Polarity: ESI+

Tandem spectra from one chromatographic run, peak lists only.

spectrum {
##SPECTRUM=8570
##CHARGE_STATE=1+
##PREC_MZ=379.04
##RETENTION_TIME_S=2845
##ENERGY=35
mz	Relative intensity
310.98	1000
310.00	295
}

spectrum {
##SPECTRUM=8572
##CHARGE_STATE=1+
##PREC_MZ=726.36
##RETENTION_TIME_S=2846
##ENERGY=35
mz	Relative intensity
609.34	1000
608.15	427
627.71	124
709.92	106
607.22	96
708.44	86
639.90	73
614.55	66
253.20	65
650.60	59
479.30	57
680.42	54
683.34	52
537.94	50
624.19	41
429.39	39
355.51	39
642.58	39
552.81	37
283.04	37
682.25	35
417.68	31
628.40	29
591.57	26
641.38	21
570.41	20
}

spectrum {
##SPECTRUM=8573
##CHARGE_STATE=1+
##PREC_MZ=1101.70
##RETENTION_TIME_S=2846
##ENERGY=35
mz	Relative intensity
665.25	1000
1083.64	384
647.33	372
1043.40	216
485.22	205
891.41	125
486.25	116
970.60	89
607.43	81
892.37	78
339.23	66
745.28	47
504.24	45
1073.44	38
712.28	32
536.26	32
598.32	31
391.41	28
357.18	26
632.29	25
987.93	24
859.41	23
514.31	23
988.55	21
}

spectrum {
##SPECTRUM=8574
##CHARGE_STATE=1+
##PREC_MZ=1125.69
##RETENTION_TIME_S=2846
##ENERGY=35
mz	Relative intensity
1066.62	1000
1067.65	857
1106.67	227
1107.68	225
995.62	72
996.68	52
1096.63	35
1039.65	33
1097.75	27
1038.68	23
864.51	22
}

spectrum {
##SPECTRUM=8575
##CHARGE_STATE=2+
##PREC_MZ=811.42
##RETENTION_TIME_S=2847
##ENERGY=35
mz	Relative intensity
736.65	1000
680.13	509
737.43	205
1165.62	140
788.21	137
722.75	119
1164.60	114
680.89	113
666.09	101
793.58	97
1166.68	67
788.99	67
1221.70	67
1222.67	64
1066.48	63
1065.51	47
801.96	45
723.57	44
794.53	36
308.17	35
994.39	33
995.59	30
1223.59	27
667.10	26
439.18	24
681.64	22
728.01	22
1067.56	21
}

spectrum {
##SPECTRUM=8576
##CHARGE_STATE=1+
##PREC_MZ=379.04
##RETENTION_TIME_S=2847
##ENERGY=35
mz	Relative intensity
310.98	1000
309.97	287
}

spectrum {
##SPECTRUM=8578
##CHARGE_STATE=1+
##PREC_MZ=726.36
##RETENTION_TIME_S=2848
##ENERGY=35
mz	Relative intensity
609.30	1000
608.24	191
638.53	102
526.42	99
554.90	87
627.35	77
582.48	48
523.36	48
645.38	43
703.34	42
447.02	34
573.11	33
697.15	32
601.22	31
592.78	31
419.23	30
528.60	30
356.92	26
385.28	26
251.61	23
}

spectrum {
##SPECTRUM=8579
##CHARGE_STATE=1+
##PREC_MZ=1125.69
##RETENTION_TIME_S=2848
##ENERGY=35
mz	Relative intensity
1066.60	1000
1067.64	676
1106.65	201
1107.73	182
995.61	56
996.66	45
1038.55	34
1096.65	34
1039.67	28
1097.73	25
}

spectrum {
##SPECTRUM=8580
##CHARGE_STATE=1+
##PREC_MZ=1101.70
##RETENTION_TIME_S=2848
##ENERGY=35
mz	Relative intensity
665.39	1000
1083.63	291
647.31	258
485.23	194
1043.46	156
607.16	91
504.26	82
486.26	74
970.34	71
891.46	64
339.17	57
988.41	51
892.52	44
391.29	30
1073.50	30
745.44	30
357.15	28
834.39	27
514.31	27
875.35	26
598.32	24
859.48	22
712.46	22
632.43	21
}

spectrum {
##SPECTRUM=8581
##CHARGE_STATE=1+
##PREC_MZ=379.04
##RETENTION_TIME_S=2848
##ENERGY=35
mz	Relative intensity
310.96	1000
310.04	384
}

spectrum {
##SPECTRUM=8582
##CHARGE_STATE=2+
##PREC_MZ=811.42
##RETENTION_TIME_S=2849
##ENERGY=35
mz	Relative intensity
736.60	1000
680.14	497
737.45	189
1164.57	165
788.49	151
666.06	121
1165.58	114
722.70	112
680.96	102
787.84	89
1065.45	78
793.60	65
1221.57	60
801.83	59
1222.62	56
728.00	51
1066.50	49
1166.60	36
994.34	35
666.88	28
308.29	24
794.56	23
439.17	23
671.54	23
723.50	21
995.55	20
}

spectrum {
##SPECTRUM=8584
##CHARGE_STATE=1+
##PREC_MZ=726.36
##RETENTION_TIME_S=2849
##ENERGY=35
mz	Relative intensity
609.29	1000
608.20	282
712.34	120
708.25	105
698.15	78
612.29	63
539.46	59
707.57	56
610.45	41
555.23	41
599.41	29
598.25	24
351.28	24
675.06	23
680.05	22
}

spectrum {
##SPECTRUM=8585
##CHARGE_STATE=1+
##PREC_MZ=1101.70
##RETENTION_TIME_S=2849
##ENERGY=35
mz	Relative intensity
665.27	1000
1083.54	337
647.31	274
485.36	203
1043.28	193
607.20	102
486.35	60
892.27	59
891.20	51
970.39	45
745.29	39
339.28	39
632.33	35
1073.34	35
391.17	35
514.37	32
988.34	30
536.25	30
598.40	27
875.43	27
504.20	25
637.43	23
}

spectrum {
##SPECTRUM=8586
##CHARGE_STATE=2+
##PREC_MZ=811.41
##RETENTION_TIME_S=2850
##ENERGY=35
mz	Relative intensity
736.63	1000
679.91	295
680.53	294
788.16	196
1164.62	153
737.50	145
666.10	134
722.72	122
1165.61	97
801.92	68
1065.50	65
1221.66	59
793.32	54
1222.72	53
728.08	46
794.11	44
1066.51	40
994.42	38
789.04	37
1166.60	26
667.04	25
995.54	23
}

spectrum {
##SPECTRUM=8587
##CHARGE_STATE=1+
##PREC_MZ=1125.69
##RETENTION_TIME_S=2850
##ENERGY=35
mz	Relative intensity
1067.62	1000
1066.59	771
1107.67	274
1106.63	159
995.58	66
996.68	62
1039.56	45
1097.75	33
1038.47	27
1096.86	25
864.76	24
}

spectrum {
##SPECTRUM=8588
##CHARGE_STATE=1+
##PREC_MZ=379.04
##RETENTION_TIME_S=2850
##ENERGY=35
mz	Relative intensity
310.96	1000
310.05	413
}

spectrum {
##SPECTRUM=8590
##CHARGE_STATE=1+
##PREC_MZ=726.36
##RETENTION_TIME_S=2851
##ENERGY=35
mz	Relative intensity
609.36	1000
608.57	399
708.03	67
666.89	62
614.70	60
708.74	38
638.37	35
372.22	34
379.03	32
485.28	29
317.36	27
587.46	25
}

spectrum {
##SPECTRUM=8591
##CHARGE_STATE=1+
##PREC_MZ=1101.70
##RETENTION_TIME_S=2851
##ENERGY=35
mz	Relative intensity
665.32	1000
1083.72	345
647.26	287
485.20	237
1043.50	164
607.30	148
891.26	74
1073.54	71
970.47	67
486.34	66
632.29	57
892.33	55
1083.08	50
504.36	44
745.25	33
514.40	31
391.28	30
339.18	29
834.34	28
988.42	28
875.31	27
598.24	24
372.24	24
535.52	23
}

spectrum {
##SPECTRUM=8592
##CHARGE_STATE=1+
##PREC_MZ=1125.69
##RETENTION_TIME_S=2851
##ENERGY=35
mz	Relative intensity
1066.60	1000
1067.62	622
1106.63	216
1107.68	175
995.67	63
996.64	43
1038.62	36
1096.61	34
1097.65	25
1039.69	21
}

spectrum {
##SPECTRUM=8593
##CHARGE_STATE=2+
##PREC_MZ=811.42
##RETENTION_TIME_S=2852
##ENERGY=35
mz	Relative intensity
736.62	1000
680.09	430
737.45	187
788.26	172
1164.51	142
723.02	110
1165.55	105
666.56	89
1221.58	83
680.96	80
793.16	76
1065.49	71
794.03	70
722.40	69
665.77	65
727.75	58
788.94	57
1066.58	54
1222.66	45
1166.65	45
995.48	38
994.44	37
802.15	32
723.63	31
789.59	29
456.14	26
801.41	24
308.15	22
}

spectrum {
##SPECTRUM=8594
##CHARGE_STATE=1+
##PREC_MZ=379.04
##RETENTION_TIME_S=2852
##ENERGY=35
mz	Relative intensity
310.94	1000
309.98	330
}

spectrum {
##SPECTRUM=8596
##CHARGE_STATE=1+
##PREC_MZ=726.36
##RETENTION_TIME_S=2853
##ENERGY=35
mz	Relative intensity
609.37	1000
608.51	278
711.65	130
652.35	113
613.69	94
601.35	62
602.44	59
708.27	57
317.61	51
349.42	51
257.30	48
623.46	45
501.29	43
373.05	41
453.30	37
628.64	29
517.26	28
689.07	24
690.65	23
335.14	22
}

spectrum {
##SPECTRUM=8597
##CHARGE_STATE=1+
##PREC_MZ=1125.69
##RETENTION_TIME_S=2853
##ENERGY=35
mz	Relative intensity
1066.65	1000
1067.65	422
1106.69	231
1107.68	120
995.71	60
1096.66	40
1038.61	36
996.76	30
}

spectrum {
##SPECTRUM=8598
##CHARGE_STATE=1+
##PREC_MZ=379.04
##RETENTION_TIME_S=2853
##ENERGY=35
mz	Relative intensity
310.93	1000
309.92	299
}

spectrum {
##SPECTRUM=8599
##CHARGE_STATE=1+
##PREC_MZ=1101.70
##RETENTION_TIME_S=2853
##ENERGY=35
mz	Relative intensity
665.29	1000
647.35	398
1083.59	365
485.30	238
1043.48	139
607.39	130
486.29	105
891.33	78
970.46	60
339.23	59
892.31	54
745.38	47
988.48	44
598.34	38
632.42	36
514.34	35
504.18	31
834.24	30
1073.63	30
637.47	27
372.32	26
873.77	21
391.27	21
}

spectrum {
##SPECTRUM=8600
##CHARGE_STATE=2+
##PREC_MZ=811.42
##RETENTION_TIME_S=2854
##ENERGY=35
mz	Relative intensity
736.69	1000
680.18	417
737.54	145
1165.52	113
680.99	102
1164.59	98
788.67	87
666.59	85
722.47	75
787.92	73
723.27	69
1221.57	65
1065.58	64
665.83	58
1222.60	53
793.24	51
1166.70	45
801.69	44
1066.52	39
995.37	30
794.08	27
727.66	26
456.25	24
994.43	21
}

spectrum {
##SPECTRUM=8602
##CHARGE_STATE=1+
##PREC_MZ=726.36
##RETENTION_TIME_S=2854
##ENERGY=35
mz	Relative intensity
609.34	1000
608.17	236
708.24	154
628.83	108
319.49	100
709.07	96
577.23	91
693.28	80
623.51	71
419.37	58
277.37	50
585.55	49
707.46	49
627.53	49
514.71	48
637.30	46
474.16	45
668.87	45
587.69	40
411.28	30
280.29	28
342.10	24
331.15	22
}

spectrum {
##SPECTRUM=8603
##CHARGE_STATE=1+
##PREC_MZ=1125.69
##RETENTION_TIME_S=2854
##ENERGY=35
mz	Relative intensity
1066.61	1000
1067.63	563
1106.70	210
1107.69	146
995.62	63
996.56	39
1038.71	33
1096.62	32
1039.60	25
1097.73	21
}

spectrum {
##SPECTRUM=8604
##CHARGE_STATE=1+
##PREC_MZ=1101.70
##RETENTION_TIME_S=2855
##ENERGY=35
mz	Relative intensity
665.37	1000
1083.53	361
647.28	346
485.27	248
1043.35	149
607.32	139
891.41	118
970.45	97
339.21	76
486.31	69
892.46	58
391.26	54
988.59	54
1073.42	52
745.43	43
598.30	41
632.27	41
372.16	39
504.23	39
637.34	39
730.09	35
514.28	29
536.22	27
619.52	25
873.37	21
}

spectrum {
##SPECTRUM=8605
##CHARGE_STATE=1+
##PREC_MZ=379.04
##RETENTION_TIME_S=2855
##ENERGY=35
mz	Relative intensity
311.02	1000
310.14	482
}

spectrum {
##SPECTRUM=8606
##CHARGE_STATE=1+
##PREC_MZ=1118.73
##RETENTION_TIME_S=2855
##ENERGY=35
mz	Relative intensity
1075.75	1000
1008.43	818
717.97	771
946.38	635
816.51	569
1101.80	472
1100.23	459
895.39	401
875.51	370
763.51	296
985.33	281
733.25	271
866.57	269
971.68	262
988.06	250
635.38	240
1000.70	211
1074.80	193
1090.39	179
980.39	179
1013.96	165
1004.59	154
796.76	144
682.46	144
1027.63	132
998.29	120
1089.53	114
1091.90	97
910.53	93
588.48	82
}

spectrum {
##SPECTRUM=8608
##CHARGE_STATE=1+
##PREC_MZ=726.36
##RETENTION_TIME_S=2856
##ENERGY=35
mz	Relative intensity
609.30	1000
608.39	590
708.74	169
627.47	95
479.38	82
693.40	79
529.64	66
613.42	64
610.21	64
258.32	60
553.32	44
417.20	25
692.80	21
}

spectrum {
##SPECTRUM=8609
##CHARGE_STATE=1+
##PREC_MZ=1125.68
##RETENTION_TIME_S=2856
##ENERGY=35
mz	Relative intensity
1066.87	1000
1067.74	905
1107.64	287
1066.14	208
1106.63	189
995.62	80
996.63	68
1097.78	40
1039.68	38
1096.69	37
1038.72	30
864.73	21
865.53	21
}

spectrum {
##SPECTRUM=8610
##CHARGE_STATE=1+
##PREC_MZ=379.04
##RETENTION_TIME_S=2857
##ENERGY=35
mz	Relative intensity
310.95	1000
309.93	304
}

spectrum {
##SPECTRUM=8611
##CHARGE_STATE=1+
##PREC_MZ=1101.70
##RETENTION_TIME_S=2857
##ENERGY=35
mz	Relative intensity
665.22	1000
1083.56	359
647.26	312
485.32	221
1043.40	133
607.33	84
891.50	82
486.23	66
988.43	65
970.40	65
892.47	62
339.29	51
504.29	48
745.47	42
598.20	31
372.33	30
536.08	30
859.34	28
1073.68	28
632.31	27
514.30	26
874.17	24
873.43	22
}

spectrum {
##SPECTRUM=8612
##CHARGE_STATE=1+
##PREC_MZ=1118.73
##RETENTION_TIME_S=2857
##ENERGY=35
mz	Relative intensity
1091.66	1000
1007.49	456
1008.50	450
652.18	339
895.59	314
962.15	278
490.21	272
477.36	238
1047.57	173
893.55	172
655.42	163
1075.77	157
623.74	154
910.69	130
735.56	128
739.46	116
990.57	108
1100.71	107
878.25	102
729.34	99
1071.44	98
912.16	96
914.59	79
487.44	69
889.78	65
708.12	59
971.59	54
1013.66	45
705.50	40
936.86	39
1012.54	39
774.15	33
877.33	28
}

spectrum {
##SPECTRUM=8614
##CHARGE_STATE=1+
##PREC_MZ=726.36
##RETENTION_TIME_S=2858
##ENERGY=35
mz	Relative intensity
609.24	1000
547.36	142
608.35	132
539.69	85
403.05	78
675.31	69
603.25	69
417.82	69
354.40	57
707.84	52
708.62	46
707.18	43
693.41	36
627.53	36
613.19	34
623.29	29
660.68	26
588.83	26
680.01	25
535.36	24
475.62	23
}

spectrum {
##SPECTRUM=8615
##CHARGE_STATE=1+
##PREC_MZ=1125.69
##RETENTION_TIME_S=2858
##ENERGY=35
mz	Relative intensity
1067.60	1000
1066.57	871
1107.64	251
1106.63	148
995.63	70
996.64	66
1039.73	45
1038.74	29
1096.58	28
1097.64	28
865.45	20
}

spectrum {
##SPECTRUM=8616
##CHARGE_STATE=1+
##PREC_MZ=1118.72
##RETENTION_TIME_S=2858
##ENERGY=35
mz	Relative intensity
1091.75	1000
762.46	311
1101.30	286
910.39	238
948.51	227
866.62	201
985.67	192
1047.68	190
605.97	187
979.20	185
1008.94	158
404.86	148
1075.71	125
847.45	123
718.67	122
877.68	120
833.69	109
668.63	106
1088.84	96
880.63	84
1089.82	82
957.45	79
824.02	78
961.54	70
488.49	68
519.19	68
707.76	68
655.37	61
921.12	59
585.50	56
1060.90	48
934.57	46
1006.19	31
977.64	29
}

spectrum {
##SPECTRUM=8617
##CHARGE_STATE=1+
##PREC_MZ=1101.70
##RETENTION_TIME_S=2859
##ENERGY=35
mz	Relative intensity
665.26	1000
647.29	359
1083.57	338
485.30	243
1043.48	157
607.32	135
486.18	94
970.59	83
891.46	79
892.42	54
339.26	44
391.34	41
504.22	39
372.19	39
632.25	39
619.36	36
535.59	35
598.37	34
514.35	31
988.49	26
745.32	25
712.43	25
357.38	25
536.28	24
875.28	23
}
